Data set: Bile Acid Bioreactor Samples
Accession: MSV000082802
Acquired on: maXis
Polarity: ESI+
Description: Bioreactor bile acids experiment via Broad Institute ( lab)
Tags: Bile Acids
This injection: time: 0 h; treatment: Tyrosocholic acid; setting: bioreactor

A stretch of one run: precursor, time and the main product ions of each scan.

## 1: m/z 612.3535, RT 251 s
- >30%: 171.1484 199.1445 227.1016 245.1138 344.1809 583.3249
- 10-30%: 199.1079 200.1435 229.1163 298.2114 326.1697 342.1777 345.1826 455.2705 584.3278
- <10%: 118.0870 246.1139 247.1286 259.1573 287.1503 296.1963 395.2688

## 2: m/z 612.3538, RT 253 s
- >30%: 199.1441 227.1021 344.1813
- 10-30%: 171.1495 199.1085 245.1140 287.1472 298.2086 342.1841 345.1798 583.3253 584.3267
- <10%: 197.1292 200.1477 212.1449 228.1044 247.1266 259.1523 395.2585 427.2633 455.2666 554.3314

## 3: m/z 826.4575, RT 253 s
- >30%: 244.1309 344.1814 725.4171
- 10-30%: 227.0980 345.1857 472.2369 583.3191 626.3536 707.4024 726.4192 727.4213
- <10%: 215.1417 230.1137 243.0943 247.1205 331.1621 496.3197 584.3202 627.3446 697.4178 709.3989 785.3199

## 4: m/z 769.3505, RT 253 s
- >30%: 769.3528
- <10%: 116.0734 133.0984 183.1505 184.0737 205.0906 208.1140 230.1167 230.1608 246.1103 247.1253 268.1651 274.1037 326.2013 336.1680 365.2189 463.2873 491.2188 554.1825 584.5308 626.2891 669.3312

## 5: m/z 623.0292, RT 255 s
- >30%: 477.9886 540.0062 558.0155 623.0319
- 10-30%: 393.9696 413.9755 415.9723 455.9905 475.9921 541.0064
- <10%: 269.9369 287.9497 289.9430 291.9363 329.9578 331.9564 351.9596 353.9523 373.9662 395.9655 457.9811 559.0194

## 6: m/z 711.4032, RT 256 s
- >30%: 344.1828
- 10-30%: 227.1032 345.1834 496.3130 583.3192
- <10%: 86.0947 199.1052 228.1029 229.1133 229.1581 242.1489 245.1158 247.1304 298.1731 338.1310 397.2458 398.2464 428.2097 455.2652 479.2948 497.3201 622.0276

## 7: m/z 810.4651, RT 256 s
- >30%: 360.1925
- 10-30%: 245.1133 361.1969
- <10%: 186.0398 227.1038 244.1267 263.1378 344.1740 345.1844 454.2654 459.2585 754.4470

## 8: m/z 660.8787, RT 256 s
- >30%: 344.1814
- 10-30%: 197.1299 227.1043 296.1957 345.1869
- <10%: 169.1320 199.1061 200.1073 228.1066 229.1191 229.1563 242.1554 244.1275 245.1126 342.1798 346.1836 355.1528 395.2684 396.2648 455.2779 472.2389 583.3157

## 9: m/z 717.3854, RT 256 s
- >30%: 245.1131 409.2069 508.2765 583.3279
- 10-30%: 455.2617 509.2803 584.3369 607.3436 608.3487
- <10%: 169.1343 213.1232 229.1512 246.1170 310.1343 344.1837 356.1535 373.1799 381.2160 382.2212 410.2105 579.3506 585.3422

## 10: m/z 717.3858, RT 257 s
- >30%: 245.1131 508.2755 583.3238
- 10-30%: 246.1187 409.2100 509.2787 607.3441
- <10%: 169.1349 296.1923 310.1390 342.1754 344.1814 381.2075 382.2122 395.2653 410.2142 455.2655 480.2818 510.2742 584.3267 608.3431 682.3769

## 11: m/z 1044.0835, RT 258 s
- >30%: 245.1134
- 10-30%: 246.1159 583.3273 827.4324 828.4339
- <10%: 155.0703 185.0889 232.1149 244.1286 338.1418 506.1806 583.2302 584.3047 584.3367 636.3259 683.3917 764.4199 829.4374 870.9511 926.4846 1044.0846

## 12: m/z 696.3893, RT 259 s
- >30%: 245.1130
- 10-30%: 200.1408 228.1293 246.1154 583.3255
- <10%: 148.0536 183.1072 215.1399 229.1534 230.1103 314.1797 342.1763 344.1771 355.1738 455.2607 472.2867 486.2710 487.2935 538.2859 584.3314 638.3398 682.3962

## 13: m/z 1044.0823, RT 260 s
- >30%: 245.1128 827.4297
- 10-30%: 246.1167 373.1716
- <10%: 247.1120 356.1470 374.1712 486.2586 583.3179 584.3316 828.4308 829.4514 865.4997 926.4884 1044.0813

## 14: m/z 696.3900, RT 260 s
- >30%: 200.1393 245.1128
- 10-30%: 228.1351 342.1768 583.3234 584.3224
- <10%: 173.1284 183.1123 201.1375 217.1326 229.1338 246.1160 343.1907 360.1927 373.1895 414.7250 427.2661 455.2659 456.2604 472.2975 638.3555 682.3907

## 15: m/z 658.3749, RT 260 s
- >30%: 245.1133
- 10-30%: 227.0999 342.1779 344.1790 395.2664 455.2616 583.3165 584.3177
- <10%: 148.0568 167.1205 197.1273 212.1447 229.1576 246.1125 295.6929 296.1967 308.2005 314.2021 343.1823 345.1804 427.2695 486.2699

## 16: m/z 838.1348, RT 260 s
- >30%: 245.1131
- 10-30%: 246.1207 453.2406 583.3285 635.3484 653.3580 654.3724 827.4318
- <10%: 174.1380 227.1036 244.1252 247.1171 342.1898 344.1783 373.1708 486.2722 519.2874 584.3234 585.3304 636.3500 655.3657 810.4092

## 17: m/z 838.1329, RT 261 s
- >30%: 245.1129
- 10-30%: 246.1168 583.3279 653.3594
- <10%: 215.1382 230.1110 303.1721 373.1746 453.2428 455.2660 472.2875 486.2535 555.3219 584.3262 635.3374 636.3423 638.3513 644.0257 654.3657 827.4304 828.4346

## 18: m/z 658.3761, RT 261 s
- >30%: 245.1123
- 10-30%: 114.0914 246.1167 342.1808 344.1818 455.2636 583.3262
- <10%: 115.0910 133.0604 156.1615 169.1354 173.1255 209.0892 217.1314 230.1115 233.1504 296.1924 359.2070 427.2924 472.2348 492.3095 584.3478

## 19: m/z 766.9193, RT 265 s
- >30%: 344.1812 508.2744 607.3436
- 10-30%: 227.1125 229.1515 245.1156 345.1849 381.2121 409.2009 509.2887 583.3245 584.3260 608.3412
- <10%: 129.1027 244.1258 247.1298 327.2173 410.2101 455.2520 456.2675 579.3642 585.3107

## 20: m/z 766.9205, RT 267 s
- >30%: 344.1803 409.2090 508.2756 583.3210 607.3452
- 10-30%: 227.1011 345.1839 410.2073 480.2834 509.2759 584.3348 608.3398
- <10%: 242.1467 245.1146 310.1411 342.1834 376.1838 381.2157 382.2186 455.2552 481.2851 682.3864

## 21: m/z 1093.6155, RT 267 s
- >30%: 344.1824
- 10-30%: 345.1836 585.3171 926.4824 927.4908
- <10%: 227.1004 308.1983 346.1755 472.2441 830.4474 928.5059 1017.0452 1023.0740 1025.5865

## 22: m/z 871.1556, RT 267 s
- >30%: 344.1814 653.3635
- 10-30%: 227.1041 245.1170 345.1870 583.3266 638.3431
- <10%: 169.1382 183.1195 229.1102 247.1292 327.1692 342.1820 455.2692 472.2819 585.3315 636.3219 642.3054 645.8712 654.3675 682.4478 827.4406

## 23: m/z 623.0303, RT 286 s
- >30%: 477.9885 540.0058 558.0172 623.0315
- 10-30%: 331.9545 351.9595 393.9712 413.9783 415.9707 455.9881 475.9927
- <10%: 125.9925 269.9367 287.9487 289.9418 291.9389 373.9626 395.9630 457.9824 478.9916 541.0123 559.0189

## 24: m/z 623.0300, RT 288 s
- >30%: 477.9896 540.0062 558.0168 623.0322
- 10-30%: 331.9559 393.9709 413.9783 415.9728 455.9877 475.9928 541.0106
- <10%: 289.9442 290.9273 329.9576 351.9618 353.9562 373.9622 457.9842 478.9918

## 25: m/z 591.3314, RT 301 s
- >30%: 182.0813 337.2508 518.3246 519.3317 536.3361
- 10-30%: 136.0741 338.2574 537.3401 554.3494
- <10%: 159.1144 183.0876 209.1298 243.1909 264.1203 319.2454 413.2605 472.3209 520.3404 538.3429 555.3433 572.3593 591.3264

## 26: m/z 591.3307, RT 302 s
- >30%: 182.0821 337.2503 518.3263
- 10-30%: 338.2578 519.3287 536.3396 537.3472 554.3379 555.3550
- <10%: 136.0721 165.0511 183.0844 203.1447 319.2393 320.2493 413.2665 424.2551 520.3367 538.3531 572.3554 573.3707 576.3097

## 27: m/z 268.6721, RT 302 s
- >30%: 136.0746
- 10-30%: 119.0507 137.0779 171.1161 185.1319 209.1297 254.2044
- <10%: 91.0531 95.0477 105.0685 107.0476 119.0869 133.0980 145.1017 157.1019 183.1145 197.1325 199.1441 201.1600 227.1729 239.1779 252.1856

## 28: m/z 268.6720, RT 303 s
- >30%: 119.0472 136.0753
- 10-30%: 91.0540 137.0798 157.0999 165.0514 211.1550
- <10%: 119.0851 123.0476 129.0684 145.0970 147.1185 159.1179 161.1359 168.0922 169.1026 186.1356 197.1339 201.1640 207.1139 213.1672 253.1972

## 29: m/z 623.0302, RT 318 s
- >30%: 477.9900 540.0070 623.0320
- 10-30%: 393.9706 413.9756 415.9744 455.9873 475.9941 558.0214
- <10%: 287.9480 289.9438 290.9272 329.9557 331.9542 351.9617 353.9552 373.9618 416.9692 457.9831 478.9825 541.0063 559.0193

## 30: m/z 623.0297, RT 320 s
- >30%: 477.9893 540.0065 558.0193 623.0329
- 10-30%: 331.9531 393.9715 413.9779 415.9727 455.9879 475.9936
- <10%: 287.9462 289.9444 291.9378 329.9595 333.9458 351.9594 353.9588 395.9626 457.9820 478.9881 541.0097 559.0234

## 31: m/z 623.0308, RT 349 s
- >30%: 477.9897 540.0071 623.0331
- 10-30%: 331.9574 393.9720 413.9794 415.9751 455.9897 475.9959 558.0203
- <10%: 125.9922 289.9485 291.9373 333.9496 349.9648 351.9612 353.9601 416.9659 457.9834 478.9915 541.0140 559.0259

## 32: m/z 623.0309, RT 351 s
- >30%: 477.9888 540.0055 623.0316
- 10-30%: 331.9530 393.9695 413.9760 415.9728 455.9894 475.9937 541.0104 558.0168
- <10%: 269.9388 287.9471 289.9430 291.9401 329.9580 351.9582 353.9535 354.9408 395.9655 457.9849 478.9913

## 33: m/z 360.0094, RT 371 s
- >30%: 149.0603
- 10-30%: 105.0327 150.0674
- <10%: 250.0898 262.8894

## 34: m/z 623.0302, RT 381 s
- >30%: 477.9890 540.0063 623.0325
- 10-30%: 393.9687 413.9751 415.9744 455.9877 475.9934 558.0165
- <10%: 289.9452 291.9354 331.9540 333.9503 351.9572 391.9725 457.9832 478.9882 541.0078 559.0186

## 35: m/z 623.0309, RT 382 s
- >30%: 477.9888 540.0071 558.0154 623.0316
- 10-30%: 393.9722 413.9782 415.9702 455.9885 475.9929 541.0084
- <10%: 125.9913 269.9375 287.9430 289.9475 290.9290 331.9506 333.9538 351.9622 353.9568 373.9644 457.9819 559.0137

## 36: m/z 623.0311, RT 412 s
- >30%: 477.9908 540.0060 558.0159 623.0339
- 10-30%: 351.9592 393.9690 413.9770 415.9733 455.9864 475.9940 541.0093
- <10%: 289.9447 290.9260 291.9397 331.9536 353.9553 354.9396 394.9692 395.9668 457.9812 478.9921 559.0174

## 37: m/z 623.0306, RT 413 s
- >30%: 540.0063 558.0163 623.0311
- 10-30%: 331.9559 393.9706 415.9726 455.9883 475.9960 477.9898
- <10%: 289.9441 333.9503 351.9593 373.9667 391.9753 413.9748 416.9657 457.9816 478.9828 541.0056

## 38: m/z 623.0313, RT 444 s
- >30%: 477.9887 540.0060 558.0151 623.0317
- 10-30%: 331.9541 393.9674 413.9733 415.9713 455.9868 475.9925 541.0101
- <10%: 125.9922 269.9391 287.9467 289.9443 290.9284 291.9370 351.9611 353.9510 373.9636 457.9841 559.0192

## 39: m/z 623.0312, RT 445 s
- >30%: 477.9904 540.0070 558.0159 623.0328
- 10-30%: 393.9699 413.9759 415.9725 455.9881 475.9977 541.0083
- <10%: 269.9426 274.9322 290.9261 331.9523 351.9578 353.9572 416.9608 456.9917 457.9816 477.0049 478.9837 559.0172

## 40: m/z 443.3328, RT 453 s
- >30%: 165.0878 443.3339
- 10-30%: 181.1203
- <10%: 80.9481 109.1022 137.0921 147.0789 172.0270 172.9773 204.0797 210.9885 247.0900 256.9586 269.1839 275.8759 297.2056 349.2262 353.0676 373.2293 397.1153 407.2175 441.2862

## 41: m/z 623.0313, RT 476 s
- >30%: 477.9914 540.0057 558.0157 623.0315
- 10-30%: 393.9679 413.9799 415.9727 455.9873 475.9947 541.0073
- <10%: 125.9925 269.9343 287.9469 289.9425 329.9595 331.9537 333.9520 351.9569 353.9548 371.9652 478.9826 495.9992

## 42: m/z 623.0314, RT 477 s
- >30%: 477.9888 540.0057 558.0175 623.0304
- 10-30%: 393.9706 413.9740 415.9710 455.9857 475.9934
- <10%: 287.9444 290.9245 292.9242 331.9557 333.9500 351.9609 352.9450 353.9541 373.9593 395.9646 457.9846 478.9855 541.0071

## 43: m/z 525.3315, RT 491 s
- >30%: 283.2633 525.3333
- <10%: 101.0628 123.1134 134.0897 166.0918 239.1511 261.1341 283.3230 284.2651 421.2420 522.5965

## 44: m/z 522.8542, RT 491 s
- >30%: 283.2623
- <10%: 133.0881 217.0988 284.2646 307.7184 358.7436 377.2136 386.1749

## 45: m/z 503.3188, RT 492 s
- >30%: 283.2632 503.3200
- 10-30%: 284.2666
- <10%: 133.0837 155.1019 177.0896 177.1078 221.1578 285.2688 365.1947 365.7936 371.3428 433.3104 481.2655 482.2608

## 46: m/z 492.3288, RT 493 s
- >30%: 283.2615
- 10-30%: 284.2642
- <10%: 117.0928 144.0726 175.0377 183.0674 185.0812 254.1004 283.1662 285.2628

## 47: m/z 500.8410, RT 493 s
- >30%: 283.2616
- 10-30%: 284.2723 498.2950
- <10%: 95.0846 132.1076 133.0827 177.1058 186.8610 289.1703

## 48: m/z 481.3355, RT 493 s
- >30%: 283.2621
- 10-30%: 284.2637
- <10%: 123.1156 127.1469 133.0858 178.1130 188.0473 324.8812

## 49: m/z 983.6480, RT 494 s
- >30%: 983.6519
- <10%: 265.0884 283.2590 284.2688 329.9392

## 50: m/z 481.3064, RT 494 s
- >30%: 283.2613 481.3015
- 10-30%: 133.0879 284.2620
- <10%: 77.0376 87.0433 138.1343 148.9210 178.1146 216.9263 283.1794 292.1805

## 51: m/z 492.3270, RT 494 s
- >30%: 283.2649
- 10-30%: 284.2685
- <10%: 89.0570 133.0886 177.1138 227.0876 333.1968 377.2204 382.1496

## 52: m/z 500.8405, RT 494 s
- >30%: 283.2642
- <10%: 133.0829 177.1159 188.1073 210.1132 211.0986 221.2362 284.2673 481.2473 499.2935

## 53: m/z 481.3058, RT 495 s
- >30%: 283.2635 481.3062
- 10-30%: 284.2694
- <10%: 89.0585 95.0863 133.0884 177.1112 205.0007 221.1358 239.2317 285.2714 333.1846 353.2604

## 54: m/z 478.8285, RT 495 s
- >30%: 283.2634
- <10%: 101.0567 133.0909 200.9614 219.2071 221.2240 251.0505 283.1736 284.2592 285.2596 286.2711 286.9809 306.1566 363.1672 364.1837 437.2385 477.2904

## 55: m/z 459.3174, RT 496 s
- >30%: 283.2624
- 10-30%: 284.2682 457.3497
- <10%: 95.0841 115.0724 133.0810 138.1426 176.0658 177.1096 239.2328 240.2351 265.1559 285.2691 330.0571

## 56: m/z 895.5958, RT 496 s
- >30%: 895.6008
- <10%: 895.4872

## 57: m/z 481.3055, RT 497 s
- >30%: 283.2632 481.3068
- <10%: 89.0588 133.0852 149.1295 172.0362 177.1198 220.9323 239.2451 257.2210 284.2676 344.8814 421.2333 455.3029 460.5432 463.7606 465.2433 479.2941

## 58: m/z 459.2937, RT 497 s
- >30%: 283.2635 459.2971
- 10-30%: 284.2648 457.3512
- <10%: 89.0538 133.0855 174.9980 239.2360 285.2598 337.1679

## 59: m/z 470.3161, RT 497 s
- >30%: 283.2613
- 10-30%: 181.1207 284.2654
- <10%: 95.0825 165.0890 168.0590 177.1098 182.1280 237.1383 314.2658 332.9337 414.3172 439.2288

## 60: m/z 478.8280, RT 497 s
- >30%: 283.2637
- 10-30%: 284.2685
- <10%: 96.0918 133.0855 177.1575 308.1078 374.9697 408.9968

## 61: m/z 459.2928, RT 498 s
- >30%: 283.2644 459.2987
- <10%: 89.0598 109.1011 137.1253 174.0695 194.0888 284.2694 457.2648 457.3521

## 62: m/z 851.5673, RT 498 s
- >30%: 851.5710

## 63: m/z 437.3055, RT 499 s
- >30%: 283.2625
- 10-30%: 284.2670
- <10%: 97.0985 120.9436 177.1097 178.1192 221.1369 240.2394 259.2426 311.2103
